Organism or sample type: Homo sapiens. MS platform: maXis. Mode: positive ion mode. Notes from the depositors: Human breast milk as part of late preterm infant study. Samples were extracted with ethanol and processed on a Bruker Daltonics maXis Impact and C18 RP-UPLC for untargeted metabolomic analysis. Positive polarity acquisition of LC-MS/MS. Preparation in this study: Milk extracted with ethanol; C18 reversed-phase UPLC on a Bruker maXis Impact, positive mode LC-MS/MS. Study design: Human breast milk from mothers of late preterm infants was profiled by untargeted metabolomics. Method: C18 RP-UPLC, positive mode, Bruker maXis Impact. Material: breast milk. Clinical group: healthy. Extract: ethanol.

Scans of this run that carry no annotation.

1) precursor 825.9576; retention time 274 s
strong (>30%): 746.0656 745.7294 745.3997 507.2241 231.1173 226.1190 217.1357 203.1215 197.1290 169.1326 155.1179 110.0714
medium (5-30%): 525.3411 438.3067 339.2035 251.1478 245.1305 129.1033

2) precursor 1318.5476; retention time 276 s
strong (>30%): 1144.6576 1143.6536 956.0689 955.5676 906.5334 906.0343 862.4785 785.4444 784.9412 572.8317 572.3306 468.2603 453.2439 426.2360 387.2034 369.1926 354.1780 300.1721

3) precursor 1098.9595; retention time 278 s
strong (>30%): 862.4767 663.4045 572.8314 572.3295 552.3116 468.2592 453.2461 426.2363 387.2051 369.1922 354.1776 300.1700 298.1755 280.1652 272.1756 226.1182 205.1175 141.1012

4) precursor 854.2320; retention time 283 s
strong (>30%): 836.5267 783.4254 507.2252 418.7673 339.2042 310.2128 245.1296 231.1166 229.1551 226.1191 217.1334 211.1454 203.1216 197.1304 169.1340 155.1169 110.0703
medium (5-30%): 129.1022

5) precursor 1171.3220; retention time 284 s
strong (>30%): 1171.3224
medium (5-30%): 1094.6154 1062.5793 970.0555 969.5574 755.4469 540.3202 438.3063 427.2389 326.2063 310.2135 231.1172 211.1449 203.1218 197.1283 183.1485 169.1342 110.0717

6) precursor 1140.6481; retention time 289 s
strong (>30%): 1052.5996 1051.5957 697.3702 624.3721 572.3289 511.2878 436.2551 355.2354 354.1783 327.1674 323.1713 226.1181 211.1431 183.1499
medium (5-30%): 862.4781 625.3782 572.8305 453.2442

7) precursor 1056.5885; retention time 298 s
strong (>30%): 376.1903
medium (5-30%): 662.4265 540.3199 507.2165 487.2237 438.2384 378.1979 377.1934 310.2159 279.1403 226.1183 211.1434 203.1234 197.1295 183.1485 169.1328 166.0541
weak (<5%): 339.2023

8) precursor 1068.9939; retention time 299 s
strong (>30%): 436.2571 345.1771 226.1190
medium (5-30%): 781.4301 780.4218 598.3028 555.3134 470.2400 437.2622 408.2592 346.1805 328.1553 323.1728 231.1125 211.1445 203.1222 198.1241 183.1487

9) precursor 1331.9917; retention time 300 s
strong (>30%): 780.4267 345.1769
medium (5-30%): 781.4274 755.4471 556.3199 555.3156 437.2589 436.2549 346.1809 328.1598 327.1678 226.1190
weak (<5%): 540.3212 438.3111 408.2613 227.1217 198.1240 197.1296

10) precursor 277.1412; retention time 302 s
strong (>30%): 219.0571 201.0469
medium (5-30%): 277.1418 220.0624 202.0497 173.0527
weak (<5%): 183.0381

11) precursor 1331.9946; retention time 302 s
strong (>30%): 780.4293 345.1769 226.1191
medium (5-30%): 781.4255 556.3139 555.3168 540.3184 438.2372 437.2586 436.2539 427.2401 408.2613 346.1804 327.1676 310.2128 198.1252
weak (<5%): 782.4219 755.4526

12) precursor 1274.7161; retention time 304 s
strong (>30%): 551.3193 438.2354 436.2577 326.2074 226.1182 211.1446
medium (5-30%): 755.4475 697.3712 598.3027 552.3195 438.3093 437.2579 408.2617 327.2101 323.1702 310.2135 198.1238 183.1489

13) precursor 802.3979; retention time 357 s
strong (>30%): 557.3071 556.3032 337.2738
medium (5-30%): 802.4037 767.3736 604.3195 586.3137 558.3082 539.2997 538.2864 478.3011 338.2783 294.0749 220.0382 188.0912 152.0718 140.0722 122.0596

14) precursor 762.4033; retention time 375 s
strong (>30%): 516.3084
medium (5-30%): 564.3279 547.3210 546.3181 518.3179 517.3094 438.2997 276.0631 220.0370 188.0914 152.0706 122.0597
weak (<5%): 762.4003 726.3811 528.3066 350.1469 294.0738 140.0708

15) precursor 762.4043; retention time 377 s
strong (>30%): 516.3100
medium (5-30%): 762.4063 546.3231 517.3101 438.3000 276.0649 220.0400 152.0678 140.0702 122.0599
weak (<5%): 564.3394 547.3173 518.3151

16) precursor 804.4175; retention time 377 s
strong (>30%): 559.3247 558.3202 339.2915
medium (5-30%): 804.4198 786.4110 606.3441 588.3311 540.3096 480.3095 341.3016 340.2935 294.0702 220.0367 188.0913 170.0825 152.0669 140.0714 122.0636

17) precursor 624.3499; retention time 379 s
strong (>30%): 622.0289
medium (5-30%): 540.0061
weak (<5%): 558.0162 477.9883

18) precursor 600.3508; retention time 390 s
strong (>30%): 546.3196 313.2755
medium (5-30%): 547.3260 528.3077 517.3128 516.3061 314.2782 308.0868 276.0631 234.0529 220.0389 188.0909 172.0989 154.0861 152.0705 136.0773
weak (<5%): 548.3434 206.1035

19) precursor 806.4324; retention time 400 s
strong (>30%): 561.3390 560.3356 341.3059
medium (5-30%): 806.4310 788.4179 770.4077 608.3535 590.3458 562.3413 543.3301 542.3251 482.3220 342.3092 294.0734 220.0374 188.0916 152.0698 140.0703

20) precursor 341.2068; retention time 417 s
strong (>30%): 341.2069
medium (5-30%): 283.1453 275.1537 227.0847
weak (<5%): 257.1404

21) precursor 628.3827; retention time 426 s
strong (>30%): 325.2356
medium (5-30%): 574.3507 342.3103 341.3063 326.2392 234.0535 154.0872 136.0757
weak (<5%): 575.3553 556.3400 327.2437 322.7301 322.2270 308.0884 190.1089 172.0960

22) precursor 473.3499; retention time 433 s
strong (>30%): 377.2207 359.2121 322.7284 322.2263 303.1854 223.0491 217.1278 149.0118 112.0282
medium (5-30%): 360.2129 323.2303 321.1950 304.1883 285.1763 267.1636 226.1332 167.0229 131.0007

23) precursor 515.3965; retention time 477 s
strong (>30%): 350.7595 350.2575 331.2165 231.1439
medium (5-30%): 405.2527 388.2451 387.2441 351.2588 332.2172 313.2720 313.2050 295.1940 240.1451 223.0494 149.0118 131.0013 121.0328 112.0281

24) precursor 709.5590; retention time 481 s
strong (>30%): 379.2820 353.2673
medium (5-30%): 380.2874 354.2701 349.2121 184.0734
weak (<5%): 381.2965 355.2729 353.1985 350.2159 343.1970 185.0775

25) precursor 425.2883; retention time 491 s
strong (>30%): 425.2881
medium (5-30%): 365.1045

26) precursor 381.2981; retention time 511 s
strong (>30%): 381.2980
medium (5-30%): 203.0199 199.0265 198.9956 190.9985 189.0058 185.0110 181.0548 176.9818 174.9889 169.0166 159.0098 157.0159 153.0206 149.0128 144.9978 142.9990 130.9992

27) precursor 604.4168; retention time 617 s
strong (>30%): 604.4161
medium (5-30%): 601.5303
weak (<5%): 266.2816

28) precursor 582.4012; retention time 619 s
strong (>30%): 582.4044
medium (5-30%): 558.0195

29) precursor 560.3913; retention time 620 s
strong (>30%): 560.8911 560.3875
medium (5-30%): 560.5095
weak (<5%): 559.5191

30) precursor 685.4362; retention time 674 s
strong (>30%): 685.4369
weak (<5%): 683.4485

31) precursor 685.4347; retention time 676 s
strong (>30%): 685.4371

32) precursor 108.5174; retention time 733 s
strong (>30%): 106.0142 101.9483 99.9497 97.0100 57.9375
medium (5-30%): 102.9553 93.9566 92.9467 88.0042 74.9393 72.9359
